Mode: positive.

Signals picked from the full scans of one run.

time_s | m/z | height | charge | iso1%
428 | 530.321 | 1.7e4 | 1 | 23
428 | 367.319 | 6.3e3 | 1 | 25
428 | 490.330 | 5.9e3 | 1 | 22
429 | 221.120 | 1.3e4 | 2 | 27
429 | 487.237 | 8.8e3 | 1 | 29
429 | 441.237 | 5.3e3 | 1 | 25
429 | 239.966 | 4.2e3 | - | -
429 | 399.261 | 2.9e3 | - | -
429 | 413.221 | 9.2e3 | 1 | 25
429 | 311.255 | 8.8e3 | 1 | 18
429 | 634.339 | 6.6e3 | 1 | 36
429 | 237.219 | 5.6e3 | - | -
429 | 550.628 | 5.4e3 | - | -
429 | 329.269 | 5.4e3 | 1 | 21
429 | 367.196 | 4.8e3 | 1 | 18
429 | 303.661 | 2.9e3 | 2 | 32
429 | 184.111 | 6.5e3 | 2 | 26
429 | 570.472 | 3.6e3 | 1 | 34
429 | 351.251 | 2.8e3 | - | -
430 | 362.237 | 3.0e3 | - | -
430 | 450.311 | 4.5e3 | - | -
431 | 398.761 | 5.0e3 | - | -
431 | 225.911 | 6.4e3 | - | -
431 | 124.957 | 3.0e3 | - | -
432 | 564.261 | 5.2e3 | - | -
432 | 485.112 | 4.1e3 | 1 | 43
432 | 548.297 | 7.7e3 | 1 | 28
432 | 282.635 | 4.4e3 | - | -
433 | 359.150 | 9.7e3 | 1 | 18
433 | 285.221 | 5.3e3 | - | -
433 | 409.166 | 3.6e3 | - | -
433 | 325.199 | 4.7e3 | 1 | 34
433 | 751.394 | 1.5e4 | 1 | 37
433 | 727.568 | 4.8e3 | - | -
434 | 490.326 | 1.9e4 | 1 | 19
434 | 294.316 | 1.7e4 | 1 | 21
434 | 461.234 | 1.7e4 | 1 | 21
434 | 522.248 | 1.4e4 | 1 | 28
434 | 484.250 | 8.0e3 | - | -
434 | 485.302 | 7.9e3 | 2 | 56
434 | 253.649 | 7.9e3 | - | -
434 | 445.269 | 7.9e3 | 1 | 21
434 | 450.330 | 6.6e3 | 1 | 24
434 | 300.288 | 5.9e3 | - | -
434 | 466.832 | 5.8e3 | - | -
434 | 506.294 | 5.7e3 | - | -
434 | 534.304 | 5.4e3 | 1 | 42
434 | 727.561 | 4.5e3 | - | -
434 | 567.271 | 4.4e3 | 1 | 24
434 | 448.318 | 4.3e3 | - | -
434 | 463.256 | 4.1e3 | - | -
434 | 804.550 | 3.3e3 | - | -
434 | 282.140 | 3.2e3 | - | -
434 | 392.288 | 3.2e3 | - | -
434 | 865.524 | 3.0e3 | 1 | 49
434 | 337.274 | 6.8e3 | - | -
434 | 312.325 | 5.8e3 | 1 | 23
434 | 263.237 | 5.7e3 | - | -
434 | 502.261 | 4.7e3 | - | -
434 | 261.646 | 3.9e3 | - | -
434 | 439.236 | 3.5e3 | - | -
434 | 271.616 | 3.0e3 | - | -
434 | 425.215 | 2.9e3 | - | -
434 | 572.263 | 3.6e3 | - | -
435 | 530.357 | 5.3e3 | 1 | 30
435 | 463.247 | 4.5e3 | - | -
435 | 733.405 | 8.3e3 | 1 | 36
435 | 401.267 | 1.2e4 | 1 | 23
435 | 379.283 | 1.2e4 | 1 | 22
435 | 274.673 | 1.1e4 | 2 | 29
435 | 594.345 | 3.2e3 | 1 | 40
436 | 209.120 | 5.4e3 | 2 | 26
436 | 437.194 | 4.0e3 | - | -
436 | 374.302 | 7.1e3 | 1 | 24
436 | 388.391 | 7.0e3 | 1 | 28
436 | 445.121 | 3.7e3 | 1 | 43
437 | 229.139 | 4.0e3 | - | -
437 | 197.173 | 1.4e4 | - | -
437 | 282.277 | 3.9e3 | - | -
437 | 371.766 | 5.1e3 | 2 | 45
438 | 317.178 | 1.6e4 | 1 | 19
438 | 335.151 | 8.2e3 | 1 | 20
438 | 301.202 | 3.1e3 | - | -
438 | 371.264 | 1.2e4 | - | -
438 | 399.769 | 4.6e3 | - | -
438 | 450.293 | 4.0e3 | - | -
439 | 751.412 | 8.5e3 | - | -
439 | 273.917 | 3.4e3 | - | -
439 | 514.327 | 5.2e3 | - | -
440 | 393.229 | 4.3e3 | - | -
440 | 526.432 | 2.9e3 | - | -
440 | 245.227 | 1.4e4 | 1 | 21
440 | 319.195 | 7.7e3 | 1 | 21
440 | 536.407 | 5.9e3 | - | -
440 | 456.228 | 5.0e3 | 1 | 27
440 | 374.257 | 3.9e3 | 2 | 53
440 | 189.131 | 3.9e3 | 2 | 41
440 | 206.107 | 3.3e3 | 2 | 25
440 | 746.573 | 2.8e3 | - | -
440 | 355.283 | 1.6e4 | 1 | 28
440 | 423.258 | 5.3e3 | 1 | 32
440 | 348.289 | 2.9e3 | - | -
441 | 326.305 | 1.0e4 | 1 | 21
441 | 538.340 | 3.1e3 | - | -
441 | 399.262 | 2.9e3 | - | -
441 | 427.285 | 1.4e4 | - | -
442 | 603.537 | 4.5e3 | - | -
442 | 311.254 | 3.5e3 | 1 | 20
442 | 201.975 | 3.5e3 | - | -
442 | 340.393 | 9.5e3 | - | -
442 | 508.435 | 4.6e3 | 1 | 29
442 | 344.261 | 3.9e3 | - | -
443 | 217.104 | 6.7e3 | - | -
443 | 186.981 | 4.6e3 | - | -
443 | 412.777 | 4.0e3 | - | -
443 | 273.914 | 3.3e3 | - | -
443 | 790.553 | 3.0e3 | - | -
443 | 472.364 | 4.5e3 | - | -
443 | 184.985 | 1.1e4 | - | -
444 | 145.954 | 3.2e3 | - | -
444 | 167.986 | 3.1e3 | - | -
444 | 118.121 | 1.3e4 | - | -
444 | 478.328 | 5.9e3 | - | -
444 | 143.959 | 7.5e3 | - | -
444 | 437.195 | 4.3e3 | - | -
444 | 362.237 | 3.6e3 | - | -
444 | 730.540 | 3.4e3 | - | -
445 | 735.415 | 1.8e4 | 1 | 35
445 | 496.338 | 4.9e3 | 1 | 22
445 | 751.396 | 3.0e3 | 1 | 41
445 | 516.387 | 2.9e3 | - | -
445 | 217.104 | 6.6e3 | - | -
445 | 337.104 | 3.8e3 | - | -
445 | 504.345 | 2.8e3 | - | -
446 | 538.386 | 1.1e4 | 1 | 25
446 | 308.190 | 5.4e3 | - | -
446 | 560.371 | 4.1e3 | 1 | 30
447 | 369.187 | 5.7e3 | - | -
447 | 326.161 | 3.8e3 | - | -
447 | 563.347 | 3.7e3 | - | -
448 | 435.180 | 1.2e4 | 1 | 25
448 | 452.171 | 4.3e3 | - | -
448 | 742.535 | 3.2e3 | - | -
448 | 794.593 | 3.1e3 | 1 | 33
448 | 293.225 | 1.0e4 | - | -
448 | 717.415 | 7.7e3 | 1 | 41
448 | 735.391 | 6.5e3 | 1 | 55
448 | 727.562 | 6.2e3 | - | -
448 | 768.561 | 5.3e3 | - | -
448 | 382.166 | 4.3e3 | - | -
448 | 453.158 | 4.2e3 | 1 | 28
448 | 497.156 | 3.8e3 | 1 | 31
448 | 259.170 | 3.5e3 | - | -
448 | 383.166 | 3.4e3 | - | -
448 | 518.361 | 3.2e3 | - | -
448 | 424.169 | 3.0e3 | - | -
448 | 245.151 | 2.8e3 | - | -
448 | 744.581 | 4.6e3 | - | -
448 | 766.566 | 4.4e3 | - | -
448 | 497.151 | 3.6e3 | - | -
448 | 269.227 | 3.6e3 | - | -
448 | 419.204 | 3.4e3 | 1 | 32
448 | 794.583 | 3.2e3 | - | -
449 | 746.599 | 3.6e3 | - | -
449 | 496.435 | 3.0e3 | - | -
449 | 790.550 | 2.9e3 | - | -
449 | 515.127 | 2.9e3 | - | -
449 | 305.247 | 1.8e4 | 1 | 18
449 | 730.529 | 6.0e3 | - | -
449 | 562.419 | 3.4e3 | - | -
449 | 730.538 | 6.3e3 | - | -
449 | 480.344 | 4.1e3 | - | -
450 | 624.319 | 6.0e3 | - | -
450 | 639.287 | 5.7e3 | - | -
450 | 679.419 | 5.4e3 | 1 | 39
450 | 125.086 | 6.9e3 | - | -
450 | 639.281 | 6.0e3 | 1 | 28
450 | 354.285 | 3.9e3 | - | -
450 | 443.335 | 2.8e3 | - | -
450 | 565.313 | 1.0e4 | 1 | 27
450 | 343.286 | 1.0e4 | 1 | 11
450 | 460.269 | 2.8e3 | - | -
450 | 320.144 | 2.8e3 | 2 | 32
450 | 255.946 | 5.7e3 | - | -
450 | 310.310 | 4.9e3 | - | -
450 | 319.195 | 4.6e3 | - | -
451 | 583.323 | 2.1e4 | 1 | 23
451 | 645.300 | 3.6e3 | 1 | 34
451 | 256.263 | 1.8e4 | 1 | 17
451 | 341.305 | 1.6e4 | 1 | 20
451 | 396.456 | 3.9e3 | 1 | 32
451 | 546.487 | 9.3e3 | - | -
451 | 343.788 | 4.7e3 | - | -
451 | 149.081 | 4.6e3 | - | -
451 | 229.139 | 4.2e3 | - | -
451 | 796.522 | 3.2e3 | - | -
452 | 766.549 | 3.5e3 | - | -
452 | 790.546 | 3.3e3 | - | -
452 | 359.241 | 2.9e3 | - | -
452 | 381.301 | 5.1e3 | - | -
